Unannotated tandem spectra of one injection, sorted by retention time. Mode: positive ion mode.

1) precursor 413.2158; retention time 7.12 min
M/Z: 352.3976 100.0702 413.2126 177.0039 200.0027 318.0642 331.8023 159.1133 257.2722 324.3236 135.0528 173.0281 204.1192 359.8745
I: 100 77 76 73 70 66 66 65 65 65 64 64 62 61

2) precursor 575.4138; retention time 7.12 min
M/Z: 575.4185 257.2614 256.2628 516.3657 572.4323 335.0310 420.7997 560.4667 130.0451 228.2299 379.2353 513.3539 363.1721 187.0906
I: 100 75 72 68 61 59 56 54 48 47 45 45 44 44

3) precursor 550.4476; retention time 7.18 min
M/Z: 550.4435 256.2652 219.1729 548.4688 257.2679 494.3795 274.2674 495.3758 368.9604 157.8189 299.9759 369.2279 436.3079 177.1045
I: 100 64 39 33 26 21 18 18 17 17 17 17 17 16

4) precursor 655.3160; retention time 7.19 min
M/Z: 599.2501 544.1864 543.1881 369.1855 600.2590 601.2496 227.0489 388.2449 313.1265 565.2471 652.4968 376.3159 184.0728 290.2102
I: 100 44 43 37 34 33 26 25 24 22 22 21 20 20

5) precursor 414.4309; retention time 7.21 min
M/Z: 414.4283 259.1802 311.1145 383.2391 352.3898 228.0255 354.3716 112.0733 212.2335 260.2284 176.9906 196.1119 278.9081 301.1412
I: 100 19 18 17 17 15 15 15 15 15 14 14 14 14

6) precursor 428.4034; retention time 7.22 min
M/Z: 256.2636 368.3880 283.2583 228.2331 201.1576 426.3791 231.1840 246.2493 114.1357 227.2003 385.1978 172.9522 103.0950 255.1741
I: 100 38 28 26 23 23 21 20 20 20 20 19 19 18

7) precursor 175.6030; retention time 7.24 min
M/Z: 106.9930 158.9677 156.9634 96.9982 149.1072 105.0367 140.9615 138.9485 105.0673 98.9748 161.0963 146.0795 137.0129 100.9994
I: 100 95 72 65 65 61 53 51 48 43 40 37 36 35

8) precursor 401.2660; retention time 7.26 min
M/Z: 399.3063 201.1294 239.1507 100.9815 341.1751 382.3636 331.2193 230.2566 277.2266 169.1052 288.1108 326.8574 151.8472 173.1197
I: 100 36 34 29 27 27 25 25 25 24 24 24 23 23

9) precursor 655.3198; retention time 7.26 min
M/Z: 655.3196 653.3539 599.2460 313.1176 369.1877 600.2497 569.2164 414.6815 324.6747 495.4951 612.2039 283.1192 257.1255 116.0839
I: 100 67 66 55 47 47 44 43 40 40 40 39 37 36

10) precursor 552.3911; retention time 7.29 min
M/Z: 552.3878 315.1232 549.2487 256.2677 284.2898 184.1682 549.4659 355.1171 518.2368 179.0898 522.2836 151.1543 283.1606 428.8591
I: 100 40 29 25 25 24 23 23 22 20 20 20 20 18

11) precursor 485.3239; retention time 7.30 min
M/Z: 256.2646 257.2639 209.1511 249.1323 292.0539 200.1293 381.2520 401.0448 482.2975 472.3034 109.1012 140.0657 302.9006 437.2614
I: 100 61 35 26 26 25 24 24 24 23 22 22 21 21

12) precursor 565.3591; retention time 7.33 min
M/Z: 565.3581 284.2922 219.1710 563.4858 562.4836 98.1003 202.1548 155.0080 437.9190 441.3763 367.3499 440.7915 471.1113 547.3383
I: 100 40 31 23 14 11 10 10 9 9 9 9 9 9

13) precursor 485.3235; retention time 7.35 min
M/Z: 256.2634 341.1898 134.0354 252.2816 180.0628 284.3052 437.3073 200.1941 181.0249 370.8347 102.0958 148.0382 375.1562 397.2936
I: 100 36 32 32 30 28 27 26 25 25 24 24 24 24

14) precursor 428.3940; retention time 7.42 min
M/Z: 256.2630 123.1177 257.2722 147.1152 117.0632 311.2926 145.0984 188.0168 258.0608 301.2828 163.0461 199.1458 175.1222 229.1563
I: 100 48 32 26 26 26 25 25 25 25 24 24 23 23

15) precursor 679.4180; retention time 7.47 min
M/Z: 353.2652 679.4153 350.2608 354.2652 184.0717 350.7609 351.2744 354.3046 331.2046 227.9714 303.3022
I: 100 27 20 10 9 5 5 4 3 3 3

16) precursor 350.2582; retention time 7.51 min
M/Z: 231.1423 223.0501 331.2154 219.1728 313.2041 112.0268 131.0026 295.1930 313.2745 240.1451 239.2366 303.1866 109.1008 285.1759
I: 100 94 92 86 77 67 48 45 41 39 33 26 24 23

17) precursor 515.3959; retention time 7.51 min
M/Z: 350.2558 350.7589 348.1944 351.2606 231.1406 352.2527 351.7585 348.6953 295.1927 369.2275 483.8186 507.8167 112.0249 348.2429
I: 100 56 18 17 15 9 7 6 6 6 5 5 5 5

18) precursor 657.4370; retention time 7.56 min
M/Z: 267.1204 323.1847 415.1751 433.1842 325.2072 527.3011 471.2339 379.2426 472.2364 268.1269 259.1676 353.2620 149.0612 434.1806
I: 100 76 54 46 33 28 27 26 26 26 24 24 23 20

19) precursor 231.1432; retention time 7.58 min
M/Z: 131.0004 149.0091 150.0170 160.9904 123.0382 121.0388 111.0817 164.9922 208.9527 170.9622 187.9977 111.9049 201.0053 102.9719
I: 100 80 45 44 41 40 39 38 38 34 34 33 33 32

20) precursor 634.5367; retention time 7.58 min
M/Z: 353.2654 302.2044 304.2621 354.2711 184.0742 355.2682 495.4272 147.1176 127.1446 435.7364 185.0738 411.7826 211.0857 154.8372
I: 100 20 17 13 13 11 9 8 8 8 8 8 7 7

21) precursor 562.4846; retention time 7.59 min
M/Z: 562.4847 219.1720 489.4041 284.2957 560.2925 342.7677 350.7620 239.1814 360.8826 450.2561 224.1557 245.1581 228.9877 453.2216
I: 100 83 73 60 60 56 55 54 54 54 53 50 49 46

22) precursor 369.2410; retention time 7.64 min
M/Z: 313.2062 112.0291 160.1208 174.8746 103.0243 185.0340 149.0134 237.1983 331.2173 131.0016 128.9834 143.1829 253.1161 222.1411
I: 100 56 34 34 31 30 29 29 29 28 27 27 27 26

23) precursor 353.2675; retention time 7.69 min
M/Z: 131.0024 331.2137 332.2215 149.0099 313.2039 295.1934 299.1823 296.1915 317.1999 133.0058 159.1208 314.2049 223.0466 280.0287
I: 100 97 63 57 52 49 42 41 41 32 32 32 31 31

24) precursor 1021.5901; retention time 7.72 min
M/Z: 691.3112 692.3197 569.2263 388.3964 693.3152 362.8503 695.9455 421.2598 397.2977 200.8250 521.3299 439.1562 581.4255 637.4462
I: 100 45 24 23 22 19 19 18 18 17 17 17 17 17

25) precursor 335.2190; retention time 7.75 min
M/Z: 224.1272 113.9976 98.9769 104.1073 225.1435 178.9832 195.0883 166.0593 158.1063 193.0932 329.1917 118.9255 242.1095 257.1095
I: 100 48 46 46 44 43 43 41 40 40 39 36 36 36

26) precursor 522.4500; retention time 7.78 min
M/Z: 244.2253 522.4485 361.2695 184.0693 112.9910 235.0770 362.1944 135.1151 245.2199 300.0443 300.0994 471.1062 221.1461 348.2018
I: 100 42 18 18 14 14 13 12 12 12 12 12 11 11

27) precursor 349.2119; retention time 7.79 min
M/Z: 219.1729 203.1488 275.1474 123.1132 123.0757 175.0248 158.1163 261.0922 161.0257 307.1734 321.1399 143.0783 265.1703 135.1129
I: 100 46 43 42 41 41 40 39 38 37 37 36 36 35

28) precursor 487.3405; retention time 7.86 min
M/Z: 312.3257 179.0739 164.9565 343.8918 112.1239 220.1772 467.1693 198.0806 136.1228 151.0815 210.0438 132.0990 219.1661 281.0247
I: 100 66 50 42 41 40 40 39 38 37 37 37 36 36

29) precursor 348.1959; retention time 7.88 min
M/Z: 219.1729 335.1509 220.1783 317.1400 348.1948 336.1521 101.9853 266.8378 123.0780 302.8869 194.8245 297.0936 179.1462 219.0719
I: 100 46 28 18 12 8 7 7 7 7 7 7 6 6

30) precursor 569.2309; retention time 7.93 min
M/Z: 569.2292 428.8265 566.2642 566.4781 283.2130 378.3205 305.2280 323.8869 173.0831 463.8523 567.4102 525.3521 567.3519 425.2383
I: 100 55 50 41 40 40 38 38 37 37 37 36 36 35

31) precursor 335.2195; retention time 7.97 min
M/Z: 105.0695 242.9151 202.9985 252.1365 219.0162 168.0234 136.9293 223.0881 257.1147 152.9547 264.2257 217.0807 241.1142 106.0749
I: 100 93 60 60 59 58 57 57 57 56 53 49 47 46

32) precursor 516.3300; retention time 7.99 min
M/Z: 516.3290 266.1363 404.2027 344.1725 248.1270 456.3098 399.8829 256.2609 175.0381 220.0092 235.0623 297.1750 344.1965 111.0482
I: 100 61 48 38 35 30 28 27 23 23 21 21 21 20

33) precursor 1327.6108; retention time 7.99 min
M/Z: 691.3127 692.3145 694.3149 693.3112 1106.5148 1125.0576 691.3977 577.8671 217.1510 551.3648 696.8958 1154.6707 1252.0037 691.7388
I: 100 49 11 11 9 8 8 8 8 8 8 8 7 7

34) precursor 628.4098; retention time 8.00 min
M/Z: 628.4088 626.4345 335.2198 188.1205 138.0581 336.2300 144.0770 382.2511 527.2139 298.1599 383.1538 210.1146 356.2090 349.6849
I: 100 53 51 46 45 44 44 41 40 38 38 37 37 36

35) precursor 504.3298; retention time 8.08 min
M/Z: 504.3275 444.3056 250.1770 392.2000 228.2313 237.1311 236.1257 218.1131 252.1218 388.2464 256.2638 271.0518 148.1276 267.1138
I: 100 50 19 18 16 16 15 13 13 12 11 11 11 11

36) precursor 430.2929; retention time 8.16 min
M/Z: 430.2943 318.1638 428.4734 131.0010 320.1713 133.0815 219.2221 400.1930 369.3654 95.0493 187.1587 193.0822 271.2093 427.4772
I: 100 74 51 25 22 20 20 19 19 18 17 17 17 17

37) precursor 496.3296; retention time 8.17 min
M/Z: 496.3276 431.1674 248.1307 335.2253 211.1002 253.1512 166.0901 381.3047 226.9504 377.0038 59.9230 213.1453 231.1600 415.2165
I: 100 31 28 23 20 18 18 18 17 17 17 16 16 16

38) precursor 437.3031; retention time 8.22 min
M/Z: 437.3029 311.2917 156.1753 331.2154 301.2034 323.1477 329.1593 435.2629 313.1986 349.2210 174.9907 293.1768 327.2375 163.1452
I: 100 89 87 64 60 54 50 44 41 40 39 36 36 36

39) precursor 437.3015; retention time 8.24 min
M/Z: 435.2648 301.2101 176.1239 313.2303 311.3058 138.0978 359.2485 378.1981 395.1953 107.0831 377.2626 146.0893 391.3929 282.2766
I: 100 85 66 62 54 53 51 50 48 46 46 44 44 43

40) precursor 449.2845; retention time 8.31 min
M/Z: 381.2879 359.2459 345.2285 218.1323 189.1285 171.1080 139.0250 344.1596 447.2948 279.1229 215.9948 207.0395 422.4376 165.8544
I: 100 72 60 56 52 50 48 45 45 41 38 37 37 36

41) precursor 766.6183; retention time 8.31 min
M/Z: 221.1745 250.1761 406.2931 206.1507 266.1713 407.2764 184.0731 222.1809 408.3104 378.2852 409.2903 236.1611 178.1179 251.1770
I: 100 83 39 32 31 28 23 23 23 21 18 14 14 14

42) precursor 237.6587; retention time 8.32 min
M/Z: 131.0020 149.0126 112.9904 98.9765 167.0202 157.0179 181.0972 97.1178 214.1571 218.0781 98.0511 100.9934 138.9476 109.1034
I: 100 59 18 18 16 12 12 11 11 11 10 10 10 10

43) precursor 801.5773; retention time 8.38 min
M/Z: 443.2671 444.2680 184.0726 416.2784 415.2706 461.2760 381.3024 681.5313 441.2930 397.2625 462.2827 441.2343 755.5645 341.2287
I: 100 34 29 16 14 13 13 11 11 9 9 9 9 7

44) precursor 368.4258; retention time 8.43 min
M/Z: 368.4221 266.1527 101.9854 97.1099 141.0868 104.1053 100.9715 325.3705 159.1158 279.0012 359.2513 133.9986 147.1176 137.0247
I: 100 16 16 14 12 11 10 10 10 10 9 9 9 8

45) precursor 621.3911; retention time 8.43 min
M/Z: 621.3906 619.3752 618.4000 340.3590 119.0883 320.1428 118.0530 508.2654 135.1153 227.1885 359.2108 619.5400 336.2153 403.1388
I: 100 55 20 19 17 17 16 16 15 15 15 15 15 15

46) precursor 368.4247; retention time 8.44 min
M/Z: 368.4237 135.0390 157.0966 105.0715 184.8827 233.0751 227.0896 163.9592 203.1202 300.8756 331.2158 337.1241 213.1686 228.7862
I: 100 11 11 10 10 8 8 7 7 7 7 6 6 6

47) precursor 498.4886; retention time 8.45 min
M/Z: 498.4882 242.2460 256.2648 274.2668 269.2499 297.2789 228.2268 284.2642 224.0277 214.2136 219.0513 257.2705 283.2614 311.2899
I: 100 90 87 56 50 48 40 37 37 31 30 30 30 29

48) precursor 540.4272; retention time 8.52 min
M/Z: 540.4248 256.2628 237.0974 284.2917 342.1678 537.3344 312.3227 221.1288 240.2572 386.4700 368.2233 213.0706 215.2266 345.2468
I: 100 7 3 3 3 2 2 2 2 2 2 2 2 2

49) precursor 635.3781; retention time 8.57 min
M/Z: 635.3740 226.9512 325.1631 205.0923 573.4006 633.1527 251.0903 575.3553 632.4143 269.0518 214.1134 338.2625 275.2136 576.3581
I: 100 23 21 19 16 16 16 14 13 12 11 11 11 11

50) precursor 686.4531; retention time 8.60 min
M/Z: 686.4482 684.5417 544.4652 166.0927 229.1353 527.4741 284.2784 526.4595 545.4922 385.1562 370.3370 642.4203 437.1868 144.0697
I: 100 87 81 78 75 70 68 68 66 65 62 62 61 60

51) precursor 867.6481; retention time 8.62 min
M/Z: 451.3169 439.3157 534.4814 535.4846 452.3202 458.3272 469.3245 471.3357 448.3212 457.3326 732.4927 453.3159 440.3228 536.4828
I: 100 56 52 34 21 13 13 11 11 10 10 9 9 8

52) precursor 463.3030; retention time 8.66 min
M/Z: 463.2965 119.0839 423.2183 241.0645 351.1724 353.1726 405.2939 198.9857 285.1071 352.1659 307.1837 308.9012 401.1641 379.3397
I: 100 30 24 22 22 22 22 20 20 17 17 17 17 16

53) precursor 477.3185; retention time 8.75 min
M/Z: 365.1966 477.3216 153.0528 431.1400 475.1259 386.9823 226.9516 139.0718 234.1298 244.1999 321.9531 400.9651 450.4438 139.0295
I: 100 95 80 28 27 24 23 21 21 21 21 21 21 20

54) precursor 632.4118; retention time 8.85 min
M/Z: 563.3615 293.1719 632.4081 266.1364 329.2451 248.1297 564.3602 284.1430 267.1457 335.2143 227.8669 266.1694 126.0215 452.2237
I: 100 68 65 65 58 44 39 33 25 25 23 23 22 22

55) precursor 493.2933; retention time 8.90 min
M/Z: 464.4817 139.9623 220.9927 359.2336 433.3652 474.4762 220.9366 230.2417 253.1924 256.2685 419.1777 253.0659 147.1153 464.2981
I: 100 36 29 28 27 25 23 23 22 22 22 21 21 20

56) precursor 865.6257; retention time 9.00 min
M/Z: 477.3172 474.3561 413.2676 865.6288 475.3560 478.3200 479.3305 476.3588 414.2679 496.5395 643.3033 496.5075 379.9177 727.4892
I: 100 77 27 23 23 22 12 10 9 8 7 7 7 7

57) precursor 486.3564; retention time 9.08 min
M/Z: 486.3543 374.2292 375.2315 262.1034 453.2260 376.2299 428.3447 324.9150 368.7999 145.1005 202.1208 230.2446 374.1091 202.2028
I: 100 63 11 7 6 6 5 4 4 4 4 4 4 4

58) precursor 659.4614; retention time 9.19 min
M/Z: 659.4595 599.4366 600.4333 274.1418 577.4573 292.1614 657.4283 335.1933 465.3319 578.4351 382.2660 253.1287 529.3644 235.1289
I: 100 23 17 17 16 14 13 13 13 10 9 9 9 8

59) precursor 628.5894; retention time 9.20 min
M/Z: 628.5838 434.2841 562.5148 300.2900 322.1632 158.9669 566.5521 626.4341 625.4931 563.5971 240.1758 300.1925 220.0973 561.4224
I: 100 8 7 6 6 6 6 6 5 5 5 5 5 5

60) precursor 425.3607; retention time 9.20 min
M/Z: 425.3578 420.3016 405.1936 422.9481 157.0999 164.0863 104.0686 163.8419 328.8703 288.9214 337.1492 220.9302 312.3786 158.9651
I: 100 16 15 14 13 12 11 11 11 10 10 10 9 9

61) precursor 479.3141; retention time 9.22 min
M/Z: 419.2934 477.2914 370.0228 134.0975 193.0848 420.2938 365.1912 479.3148 339.3038 347.2302 421.2867 173.0960 237.1095 230.9299
I: 100 44 36 35 33 31 26 26 26 26 26 25 25 24

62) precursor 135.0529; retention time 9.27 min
M/Z: 121.0896 91.0682 93.0701 120.0811 94.0609 106.0605
I: 100 25 25 21 20 6

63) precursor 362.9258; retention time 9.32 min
M/Z: 158.9642 226.9466 157.0993 159.1134 90.9905 105.0695 294.1824 361.2494 185.1344 131.0838 243.1475 252.1785 125.0830 90.9734
I: 100 59 53 32 31 29 27 27 26 26 26 25 25 24

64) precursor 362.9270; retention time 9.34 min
M/Z: 158.9653 226.9517 331.7698 211.2129 224.9217 249.1104 361.2651 90.9810 105.0674 145.0981 242.1440 129.0716 334.1684 182.1130
I: 100 36 28 25 25 25 25 25 24 23 23 21 21 20

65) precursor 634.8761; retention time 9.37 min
M/Z: 226.9499 158.9658 264.2611 283.2531 362.9200 227.9525 488.3795 228.9546 210.8661 575.4022 501.3254 302.8523 337.2906 320.2887
I: 100 34 29 20 15 13 12 12 12 11 11 11 11 10

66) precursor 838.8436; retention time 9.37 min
M/Z: 184.0712 362.9294 430.9110 226.9531 774.5233 498.9015 378.1910 441.2867 566.8951 311.1357 439.2144 94.8826 185.0776 636.8367
I: 100 74 49 37 29 27 26 24 19 18 17 17 16 16

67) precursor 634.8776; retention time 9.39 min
M/Z: 226.9510 158.9661 362.9338 632.4320 449.2499 472.3551 563.4558 133.0080 506.5020 314.3222 336.1515 162.0596 175.1432 180.1321
I: 100 26 26 24 19 19 17 16 15 15 15 14 14 14

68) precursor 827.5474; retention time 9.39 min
M/Z: 184.0714 759.5574 760.5601 488.8787 226.9525 762.5546 796.0018 458.8450 431.2845 765.4626 115.8483 761.5828 508.3279 745.3970
I: 100 83 35 25 25 23 22 20 19 19 18 17 17 17

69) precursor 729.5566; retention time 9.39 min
M/Z: 184.0727 686.2195 121.1066 240.9688 727.5526 133.0837 135.1129 144.0649 183.9399 325.2124 391.2942 252.8758 628.5715 664.5109
I: 100 7 7 7 6 5 5 5 5 5 5 5 5 5

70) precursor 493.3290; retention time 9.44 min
M/Z: 433.3070 434.3059 491.3252 315.3848 220.9365 353.1711 383.2316 149.1292 150.1218 197.1356 281.1216 129.0671 122.1068 307.1805
I: 100 34 16 13 10 10 10 10 10 9 9 9 9 9

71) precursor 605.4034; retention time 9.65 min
M/Z: 605.3968 602.4312 603.4389 225.0759 275.1804 490.3083 179.0766 603.3825 226.9521 354.2182 158.9667 121.1044 263.1822 184.0776
I: 100 39 32 17 17 15 14 14 13 13 13 12 12 12

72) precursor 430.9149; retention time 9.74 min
M/Z: 158.9638 226.9506 184.0667 216.2314 299.9308 311.3066 180.9980 314.1530 373.1668 383.3130 219.8614 355.1770 198.0049 429.3109
I: 100 27 23 20 17 17 16 16 16 16 15 15 14 14

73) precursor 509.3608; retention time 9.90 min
M/Z: 509.3606 397.2349 469.3216 449.3405 283.2589 398.2358 450.3401 507.3177 493.0409 371.1554 106.9534 470.4422 305.1757 130.1539
I: 100 48 41 40 23 22 15 14 13 11 11 11 10 10

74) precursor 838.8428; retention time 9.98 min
M/Z: 430.9106 226.9493 362.9251 184.0761 498.8922 363.9608 835.4836 774.4980 836.6174 397.1150 158.9602 294.9283 223.7806 472.9086
I: 100 83 47 45 38 31 31 26 21 21 20 20 19 19

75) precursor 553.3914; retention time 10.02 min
M/Z: 313.1822 314.1816 315.1798 158.9609 226.9578 290.0111 216.9192 551.3936 551.4630 90.9733 283.2763 289.3577 311.2876 220.1801
I: 100 29 15 14 11 10 10 10 10 9 9 9 9 9

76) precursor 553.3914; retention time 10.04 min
M/Z: 313.1779 311.2969 314.1859 551.3463 551.8218 553.3892 379.0957 237.1095 347.2340 451.3433 550.4067 206.1588 313.7371 550.6263
I: 100 21 21 21 19 18 18 18 17 17 17 17 16 16

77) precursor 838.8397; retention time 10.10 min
M/Z: 430.9121 226.9503 362.9268 835.5548 566.8870 836.5310 567.8801 184.0708 498.8988 294.9401 836.6054 834.5395 413.2693 351.1051
I: 100 80 75 27 22 21 19 18 18 16 16 15 14 14

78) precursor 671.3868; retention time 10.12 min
M/Z: 671.3805 226.9496 669.5980 229.0647 597.4804 268.1812 405.1419 186.0989 284.1475 527.4784 253.0693 562.3376 291.2081 123.1177
I: 100 16 15 12 12 12 11 11 11 11 11 11 10 10

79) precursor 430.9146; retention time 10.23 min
M/Z: 158.9623 416.1409 140.9664 373.1670 416.3804 427.3037 327.9875 373.2362 362.0851 97.0276 226.9480 201.1689 374.1744 429.3107
I: 100 24 23 20 20 18 17 17 16 16 16 16 16 14

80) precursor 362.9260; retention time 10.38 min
M/Z: 158.9643 226.9501 319.1506 321.1578 90.9771 347.1786 361.1736 287.0079 159.9700 360.3538 351.8788
I: 100 15 15 15 15 13 12 11 10 10 6

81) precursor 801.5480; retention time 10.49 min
M/Z: 801.5446 226.9500 670.4849 799.6342 799.6697 362.9301 575.4399 270.9836 133.9895 293.1873 184.0759 459.0205 532.1535 157.1327
I: 100 47 34 32 30 29 27 26 26 26 24 22 21 20

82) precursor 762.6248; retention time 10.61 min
M/Z: 762.6198 760.3405 371.0976 164.0103 645.4796 175.0356 219.1664 104.1054 596.5287 287.0251 354.9003 674.0002 355.0725 372.1060
I: 100 17 17 16 14 14 13 12 12 12 12 12 12 12

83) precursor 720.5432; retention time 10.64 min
M/Z: 720.5380 359.2590 196.0787 491.4086 523.5895 369.1707 409.3326 461.0252 557.6877 675.4294 217.1041 380.2239 505.2434 362.2557
I: 100 36 31 31 31 29 27 27 27 27 26 26 25 24

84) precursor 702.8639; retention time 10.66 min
M/Z: 645.3720 226.9516 362.9305 158.9654 646.3756 632.4232 246.1623 388.2713 497.2796 492.3486 661.3524 635.4379 638.4457 158.9856
I: 100 98 24 18 17 14 14 13 13 13 13 12 11 11

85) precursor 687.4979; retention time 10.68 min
M/Z: 687.4969 684.6432 685.4353 685.6500 173.1332 400.3752 685.5344 223.1270 684.5187 685.4997 254.1051 362.9100 461.2565 684.5776
I: 100 46 32 29 22 19 16 13 13 13 12 12 12 12

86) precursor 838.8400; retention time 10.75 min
M/Z: 362.9271 430.9140 498.9031 226.9514 838.8429 566.8861 354.2938 423.3298 702.9057 235.1967 363.9403 364.9224 345.2548 322.2108
I: 100 86 73 45 22 20 19 18 17 16 15 15 15 15

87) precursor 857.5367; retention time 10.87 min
M/Z: 789.5512 790.5457 791.5525 226.9511 447.9006 793.5474 362.9264 787.5824 172.9787 184.0760 162.9397 788.6077 193.0880 425.1322
I: 100 89 29 27 25 22 22 22 20 18 18 18 17 16

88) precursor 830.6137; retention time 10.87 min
M/Z: 830.6115 226.9500 362.9244 695.4373 691.4567 240.1425 766.4923 110.1301 169.9342 218.9162 430.0264 158.9655 221.1201 345.2657
I: 100 42 38 25 22 21 21 20 20 19 19 19 19 19

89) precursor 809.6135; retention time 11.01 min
M/Z: 809.6116 270.9824 226.9516 807.5596 259.2027 189.1201 507.8213 423.2388 517.0467 307.0780 807.6705 174.9353 253.1162 448.8790
I: 100 29 27 25 19 19 17 17 17 16 16 16 16 16

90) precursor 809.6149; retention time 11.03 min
M/Z: 809.6143 130.1588 241.1920 807.6055 430.9173 807.5570 599.5195 704.2974 502.9077 131.1589 142.9404 247.0960 739.5390 403.2706
I: 100 62 49 45 44 44 36 36 34 33 31 30 29 29

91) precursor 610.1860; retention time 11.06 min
M/Z: 355.0674 356.0687 239.0927 357.0703 281.0499 270.9761 285.0112 299.0575 371.0994 489.0483 281.8792 357.1012 301.0764 268.9887
I: 100 31 27 20 18 17 15 14 14 12 12 12 11 11

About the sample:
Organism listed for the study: Bryozoan and Tunicates
Mass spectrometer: maXis
Study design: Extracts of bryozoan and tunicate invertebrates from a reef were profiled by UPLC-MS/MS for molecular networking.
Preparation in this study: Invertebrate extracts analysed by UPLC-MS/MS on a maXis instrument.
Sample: material: invertebrate extract (bryozoan or tunicate); method: UPLC-MS/MS, maXis
Data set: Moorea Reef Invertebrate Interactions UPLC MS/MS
